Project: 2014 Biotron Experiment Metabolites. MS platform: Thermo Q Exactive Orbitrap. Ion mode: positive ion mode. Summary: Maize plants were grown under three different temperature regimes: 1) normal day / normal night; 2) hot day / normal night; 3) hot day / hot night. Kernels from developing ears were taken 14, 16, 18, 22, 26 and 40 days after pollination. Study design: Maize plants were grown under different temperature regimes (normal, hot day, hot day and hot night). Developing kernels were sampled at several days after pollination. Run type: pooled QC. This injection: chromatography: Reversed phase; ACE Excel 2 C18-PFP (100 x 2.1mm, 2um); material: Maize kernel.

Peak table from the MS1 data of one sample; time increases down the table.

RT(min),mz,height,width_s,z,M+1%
9.44,109.9909,4.7e4,2,-,-
9.45,82.0229,2.8e5,23,-,-
9.45,122.5125,4.7e4,2,-,-
9.46,123.5468,7.5e4,2,-,-
9.47,82.0198,7.4e4,14,-,-
9.47,73.5324,9.2e4,14,-,-
9.47,183.0785,8.9e4,4,-,-
9.48,83.0411,5.6e4,5,-,-
9.49,185.0922,1.3e5,18,-,-
9.49,103.5323,8.0e4,2,-,-
9.49,201.1123,5.6e4,4,-,-
9.49,236.1858,5.2e4,4,-,-
9.49,208.1546,6.3e4,7,-,-
9.50,90.5074,1.2e5,3,-,-
9.50,122.5438,7.2e4,3,-,-
9.50,228.1595,4.5e4,3,-,-
9.51,191.1277,2.2e5,8,-,-
9.51,250.1417,1.2e5,4,-,-
9.51,122.5126,4.9e4,3,-,-
9.51,266.1726,6.5e4,5,-,-
9.52,101.0607,1.4e5,10,-,-
9.52,99.0145,1.1e5,10,-,-
9.52,274.2378,5.1e4,5,-,-
9.52,175.0938,4.7e4,3,-,-
9.53,211.1694,2.5e5,4,1,14
9.53,91.0252,6.2e4,7,-,-
9.53,83.0414,6.2e4,2,-,-
9.53,123.0556,4.8e4,12,-,-
9.53,109.9899,4.7e4,7,-,-
9.53,91.0282,3.5e5,12,-,-
9.53,94.5467,2.2e5,20,-,-
9.54,90.5074,1.1e5,9,-,-
9.55,102.0619,2.1e5,6,-,-
9.55,154.0135,1.7e5,169,-,-
9.55,83.5176,1.0e5,5,-,-
9.55,115.0161,5.1e4,3,-,-
9.56,102.0233,2.2e5,7,-,-
9.56,102.0069,1.9e5,2,-,-
9.56,125.0456,4.9e4,13,-,-
9.56,131.1071,5.3e4,6,-,-
9.57,70.0132,2.2e5,3,-,-
9.57,73.5324,1.1e5,8,-,-
9.57,213.1100,5.6e5,8,1,11
9.57,99.0144,9.9e4,5,-,-
9.57,389.2511,7.2e4,7,-,-
9.59,216.1598,1.4e5,4,1,13
9.60,202.1805,1.1e5,4,-,-
9.60,180.0446,1.1e5,220,-,-
9.60,198.1490,9.6e4,5,-,-
9.60,224.1625,7.9e4,4,-,-
9.60,205.1314,6.4e4,4,-,-
9.60,238.1414,6.2e4,3,-,-
9.60,90.0089,6.0e4,14,-,-
9.60,239.1255,5.4e4,5,-,-
9.61,123.5507,9.0e4,30,-,-
9.61,112.5202,8.4e4,13,-,-
9.61,131.0111,4.4e4,14,-,-
9.61,70.0132,2.1e5,3,-,-
9.62,83.0809,6.2e4,4,-,-
9.62,122.5829,6.1e4,8,-,-
9.62,83.5176,1.1e5,8,-,-
9.62,220.1310,6.5e4,4,-,-
9.62,111.0668,6.2e4,5,-,-
9.63,218.2113,6.1e4,3,-,-
9.64,102.0069,2.0e5,2,-,-
9.64,102.0608,1.4e5,2,-,-
9.64,83.0409,5.6e4,5,-,-
9.65,102.0746,7.8e4,13,-,-
9.65,102.0234,2.0e5,5,-,-
9.65,83.0530,6.1e4,5,-,-
9.65,122.5329,5.2e4,14,-,-
9.65,110.0083,4.9e4,18,-,-
9.66,104.5325,1.1e5,8,-,-
9.66,165.0418,1.9e5,203,-,-
9.66,207.1244,8.8e4,5,-,-
9.67,95.0446,2.6e5,261,-,-
9.67,94.5463,1.9e5,8,-,-
9.67,90.5074,1.0e5,1,-,-
9.67,112.5201,8.9e4,2,-,-
9.67,99.0145,1.0e5,4,-,-
9.68,73.5324,9.1e4,8,-,-
9.68,122.5439,6.3e4,2,-,-
9.68,186.0764,5.8e4,43,-,-
9.69,102.0456,2.3e5,11,-,-
9.69,204.0870,1.7e5,24,-,-
9.69,226.0501,7.2e4,191,-,-
9.69,122.5623,6.3e4,2,-,-
9.69,222.1466,5.9e4,4,-,-
9.69,83.0810,5.9e4,4,-,-
9.69,110.0333,5.2e4,1,-,-
9.69,169.0090,6.3e4,175,-,-
9.70,381.1351,4.3e4,6,-,-
9.71,99.0143,8.8e4,2,-,-
9.71,242.1308,8.7e4,7,-,-
9.71,112.5202,8.5e4,10,-,-
9.71,114.0175,8.4e4,143,-,-
9.71,123.5466,7.9e4,1,-,-
9.71,82.0198,6.2e4,3,-,-
9.72,83.5176,8.9e4,3,-,-
9.73,94.5467,1.8e5,11,-,-
